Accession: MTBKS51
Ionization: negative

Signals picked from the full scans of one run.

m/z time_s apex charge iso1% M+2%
478.059 271 9.3e2 - - -
447.048 271 7.9e2 - - -
448.066 271 7.8e2 - - -
464.069 271 2.2e2 - - -
510.054 273 7.7e1 - - -
431.189 274 3.4e2 1 23 -
530.107 274 1.4e2 - - -
577.141 277 4.1e3 - - -
578.154 277 1.4e3 1 23 5
677.077 277 2.1e2 1 32 21
676.069 277 2.1e2 - - -
565.189 280 9.1e1 - - -
474.145 281 8.4e1 - - -
329.139 282 1.1e2 - - -
521.195 282 1.0e2 - - -
533.159 287 1.1e2 - - -
732.056 294 1.3e3 1 68 25
703.103 294 3.6e2 1 33 -
483.993 294 2.2e2 1 23 -
741.054 294 1.5e2 - - -
463.934 294 1.5e2 - - -
392.972 294 1.1e2 - - -
465.932 294 1.1e2 - - -
309.100 294 1.0e2 - - -
768.034 294 9.9e1 - - -
396.971 294 8.4e1 - - -
702.115 294 8.2e1 - - -
728.056 294 8.0e1 - - -
737.055 294 7.4e1 - - -
164.042 294 6.4e2 - - -
224.063 294 5.1e2 - - -
339.071 294 3.9e2 1 23 -
438.981 294 3.4e2 1 30 -
208.035 294 2.6e2 - - -
179.069 294 2.6e2 - - -
701.120 294 2.0e2 - - -
436.961 294 1.9e2 - - -
149.022 294 1.4e2 - - -
741.068 294 1.3e2 1 53 75
165.049 294 8.9e1 - - -
401.122 294 8.8e1 - - -
225.062 294 8.4e1 - - -
649.175 294 7.6e1 - - -
677.129 295 1.1e3 1 35 20
730.046 295 2.6e2 - - -
731.052 295 2.5e2 - - -
517.130 295 1.3e2 - - -
222.049 295 1.2e2 - - -
427.098 295 2.8e2 - - -
440.963 295 1.1e2 - - -
164.044 299 4.3e2 - - -
115.002 299 1.9e2 - - -
133.012 299 4.3e2 - - -
392.978 299 8.4e1 - - -
416.102 307 7.2e1 - - -
469.204 307 7.4e1 1 22 -
464.085 316 6.0e2 - - -
462.077 317 2.8e3 - - -
463.091 317 6.4e2 - - -
465.094 317 1.2e2 - - -
478.082 317 8.3e2 1 20 19
591.165 326 1.2e3 1 28 9
500.151 326 7.7e1 1 38 -
691.084 326 8.7e1 - - -
508.094 342 9.3e1 - - -
591.165 345 1.1e3 1 31 9
736.083 345 8.6e1 - - -
736.095 345 1.0e2 - - -
464.103 351 1.7e2 - - -
476.070 359 4.8e3 - - -
479.113 359 3.4e2 - - -
953.225 359 1.8e2 - - -
977.190 359 7.7e1 1 45 -
955.219 359 7.3e1 - - -
478.097 359 2.5e3 - - -
477.092 359 2.4e3 - - -
1006.133 359 1.8e2 1 50 47
556.059 359 1.1e2 - - -
492.098 360 1.3e3 1 21 19
480.103 360 1.7e2 - - -
556.067 360 9.1e1 - - -
575.024 360 3.2e2 - - -
954.219 361 8.6e1 - - -
577.022 361 8.6e1 - - -
591.168 364 1.9e2 - - -
444.135 407 2.1e2 1 23 -
116.927 438 8.3e1 1 15 -
116.927 478 7.9e1 - - -
530.089 546 8.6e1 - - -
197.811 573 7.3e1 - - -
197.808 621 7.4e1 - - -
170.834 625 7.8e1 - - -
197.809 639 7.3e1 - - -
116.927 641 1.0e2 - - -
160.842 653 7.7e1 - - -
197.810 656 7.3e1 - - -
197.807 657 8.8e1 - - -
197.809 679 7.9e1 - - -
197.810 686 8.7e1 - - -
170.834 688 9.0e1 - - -
265.145 697 1.1e2 - - -
197.807 703 8.0e1 - - -
405.266 707 7.3e1 - - -
168.836 729 7.2e1 - - -
197.807 732 7.9e1 - - -
168.836 739 7.3e1 - - -
405.270 744 8.0e1 1 20 -
197.810 759 7.5e1 - - -
168.838 760 8.3e1 - - -
485.283 776 9.2e1 - - -
168.836 777 8.7e1 - - -
485.278 785 1.2e2 - - -
263.166 790 2.0e2 - - -
263.163 792 2.0e2 - - -
168.838 793 7.8e1 - - -
405.267 795 1.0e2 - - -
485.277 809 8.0e1 - - -
485.284 823 7.6e1 - - -
172.831 838 1.3e2 - - -
572.429 841 7.4e1 - - -
136.874 850 7.6e1 - - -
134.881 852 7.7e1 - - -
168.836 854 1.0e2 - - -
683.514 858 7.4e1 - - -
170.833 864 1.5e2 - - -
325.185 867 7.8e1 - - -
168.837 872 9.7e1 - - -
572.430 872 1.1e2 - - -
697.507 876 7.5e1 - - -
655.426 877 1.7e2 - - -
683.522 878 1.1e2 - - -
406.271 882 1.2e2 - - -
697.508 884 7.2e1 - - -
172.832 886 1.3e2 - - -
572.426 887 1.3e2 - - -
573.433 890 7.3e1 - - -
711.507 893 7.9e1 1 49 -
698.499 907 8.2e1 - - -
293.179 908 8.8e1 - - -
670.508 909 8.2e1 - - -
699.518 909 7.1e1 - - -
406.271 910 1.6e2 - - -
405.266 913 5.6e2 - - -
395.258 913 2.0e2 1 31 -
699.500 913 7.4e1 - - -
168.837 914 9.3e1 - - -
134.890 917 9.2e1 - - -
699.513 920 8.1e1 - - -
479.369 922 9.9e1 1 44 -
263.167 923 7.3e1 - - -
116.925 923 2.8e2 - - -
670.518 923 9.1e1 - - -
667.510 925 1.2e2 - - -
699.501 926 9.0e1 - - -
843.601 927 7.5e1 - - -
134.890 929 9.6e1 - - -
628.442 930 1.3e2 - - -
711.543 930 1.2e2 - - -
627.439 931 2.6e2 1 55 -
698.508 932 8.0e1 - - -
451.342 933 7.9e1 - - -
843.600 934 7.3e1 - - -
685.514 935 1.2e2 - - -
667.513 936 1.7e2 - - -
707.522 936 7.8e1 - - -
810.382 936 7.1e1 - - -
808.393 936 8.8e1 - - -
843.586 937 8.2e1 - - -
467.321 937 7.7e1 1 24 -
451.339 938 9.6e1 - - -
381.279 939 1.6e2 1 26 -
667.506 943 1.9e2 - - -
670.518 947 1.4e2 - - -
713.512 947 9.9e1 - - -
668.509 948 1.1e2 - - -
712.552 948 1.1e2 - - -
465.340 949 1.1e2 - - -
492.109 949 2.0e2 1 28 100
656.512 949 1.4e2 - - -
772.427 949 7.9e1 - - -
711.549 951 2.3e2 - - -
409.273 951 1.4e2 1 37 -
686.516 951 8.1e1 - - -
451.336 952 1.0e2 - - -
701.514 952 9.2e1 - - -
263.164 954 8.6e1 - - -
772.417 955 9.2e1 - - -
773.428 955 7.6e1 - - -
847.622 955 1.2e2 - - -
780.368 956 8.0e1 - - -
555.427 957 7.5e1 1 58 -
467.314 957 6.2e2 1 34 10
698.510 957 1.2e2 - - -
453.336 958 1.3e2 1 30 -
712.555 958 1.3e2 - - -
134.893 958 1.4e2 1 16 51
406.268 961 8.2e1 - - -
409.272 962 1.0e2 - - -
655.505 963 1.2e3 1 45 14
780.379 963 1.1e2 - - -
